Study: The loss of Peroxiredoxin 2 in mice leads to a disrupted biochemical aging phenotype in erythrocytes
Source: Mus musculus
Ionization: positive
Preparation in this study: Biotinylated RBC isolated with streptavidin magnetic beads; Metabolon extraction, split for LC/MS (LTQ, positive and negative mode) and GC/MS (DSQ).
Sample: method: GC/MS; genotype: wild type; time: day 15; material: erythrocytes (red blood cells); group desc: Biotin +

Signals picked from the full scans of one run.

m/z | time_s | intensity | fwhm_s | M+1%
355.1 | 602 | 6.2e4 | 2 | -
164.5 | 602 | 5.9e4 | 1 | -
127.1 | 602 | 2.8e5 | 1 | -
71.1 | 602 | 2.6e5 | 1 | -
191.1 | 602 | 2.4e5 | 1 | -
117.0 | 602 | 2.2e5 | 1 | -
116.1 | 602 | 2.1e5 | 1 | -
77.1 | 602 | 2.1e5 | 2 | 13
91.0 | 602 | 2.0e5 | 2 | 14
99.2 | 602 | 2.0e5 | 2 | -
58.1 | 602 | 1.9e5 | 2 | -
203.2 | 602 | 1.9e5 | 2 | -
86.1 | 602 | 1.8e5 | 1 | -
223.9 | 602 | 1.8e5 | 2 | -
160.2 | 602 | 1.8e5 | 1 | -
102.1 | 602 | 1.6e5 | 2 | -
55.1 | 602 | 1.4e5 | 2 | -
238.0 | 602 | 1.4e5 | 1 | -
196.0 | 602 | 1.4e5 | 1 | 20
174.2 | 602 | 1.3e5 | 1 | -
222.2 | 602 | 1.2e5 | 1 | -
115.0 | 602 | 1.2e5 | 1 | -
57.1 | 602 | 1.1e5 | 1 | -
126.1 | 602 | 1.0e5 | 1 | -
341.2 | 602 | 1.0e5 | 1 | 33
56.1 | 602 | 1.0e5 | 2 | -
61.1 | 602 | 1.0e5 | 1 | -
223.3 | 602 | 9.7e4 | 2 | -
65.1 | 602 | 9.7e4 | 2 | -
90.1 | 602 | 9.7e4 | 2 | -
163.0 | 602 | 9.5e4 | 2 | -
176.2 | 602 | 9.4e4 | 1 | -
190.2 | 602 | 9.3e4 | 1 | -
159.3 | 602 | 8.9e4 | 1 | -
209.1 | 602 | 8.5e4 | 2 | -
202.4 | 602 | 8.3e4 | 1 | -
204.2 | 602 | 8.0e4 | 2 | -
120.2 | 602 | 7.9e4 | 1 | -
96.1 | 602 | 7.9e4 | 1 | -
69.0 | 602 | 7.8e4 | 2 | -
118.2 | 602 | 7.3e4 | 2 | -
330.0 | 602 | 6.5e4 | 2 | -
83.7 | 602 | 6.4e4 | 1 | -
63.1 | 602 | 6.0e4 | 2 | -
98.9 | 603 | 1.2e5 | 1 | -
91.1 | 603 | 1.1e5 | 1 | -
129.0 | 603 | 9.1e4 | 2 | -
128.0 | 603 | 7.6e4 | 1 | -
595.2 | 603 | 6.9e4 | 1 | -
51.2 | 603 | 6.5e4 | 1 | -
150.1 | 603 | 6.4e4 | 2 | -
93.1 | 603 | 6.2e4 | 2 | -
87.1 | 603 | 6.4e4 | 2 | -
208.1 | 604 | 1.3e5 | 6 | -
217.2 | 604 | 1.9e5 | 1 | -
265.1 | 604 | 1.3e5 | 1 | -
206.5 | 605 | 9.4e4 | 2 | -
77.1 | 606 | 1.0e5 | 2 | -
257.3 | 607 | 1.8e5 | 1 | -
256.5 | 607 | 1.3e5 | 1 | -
229.3 | 607 | 9.5e4 | 1 | -
258.2 | 607 | 7.9e4 | 1 | -
271.4 | 607 | 7.8e4 | 1 | -
241.2 | 607 | 7.5e4 | 1 | -
361.2 | 607 | 6.3e4 | 1 | -
192.2 | 607 | 6.1e4 | 2 | -
74.1 | 607 | 1.1e5 | 2 | -
273.2 | 607 | 1.0e5 | 1 | -
133.1 | 607 | 9.6e4 | 2 | -
148.1 | 607 | 8.2e4 | 3 | -
205.9 | 607 | 7.0e4 | 3 | -
204.3 | 607 | 6.9e4 | 2 | -
193.2 | 607 | 6.4e4 | 3 | -
174.2 | 608 | 2.8e5 | 1 | -
72.1 | 608 | 8.4e4 | 3 | -
214.3 | 608 | 7.8e4 | 1 | -
175.2 | 608 | 6.4e4 | 2 | -
200.1 | 608 | 1.2e5 | 2 | -
188.3 | 608 | 7.6e4 | 1 | -
74.7 | 609 | 1.3e5 | 3 | -
206.3 | 610 | 9.3e4 | 2 | -
149.1 | 610 | 6.1e4 | 2 | -
157.0 | 610 | 1.1e5 | 1 | -
142.2 | 610 | 7.9e4 | 1 | -
256.2 | 610 | 6.6e4 | 1 | 26
69.1 | 611 | 6.0e4 | 3 | -
148.3 | 612 | 1.1e5 | 2 | -
191.1 | 612 | 9.9e4 | 2 | -
281.2 | 613 | 9.3e4 | 2 | -
206.6 | 614 | 1.7e5 | 2 | -
193.0 | 614 | 6.3e4 | 2 | -
149.2 | 615 | 6.3e4 | 1 | -
209.1 | 615 | 8.4e4 | 3 | -
76.8 | 615 | 7.4e4 | 4 | -
217.2 | 615 | 1.1e5 | 1 | -
72.2 | 617 | 9.2e4 | 2 | -
221.1 | 618 | 6.5e4 | 2 | -
149.1 | 618 | 6.1e4 | 3 | -
211.2 | 619 | 6.3e4 | 1 | -
208.1 | 619 | 1.4e5 | 3 | -
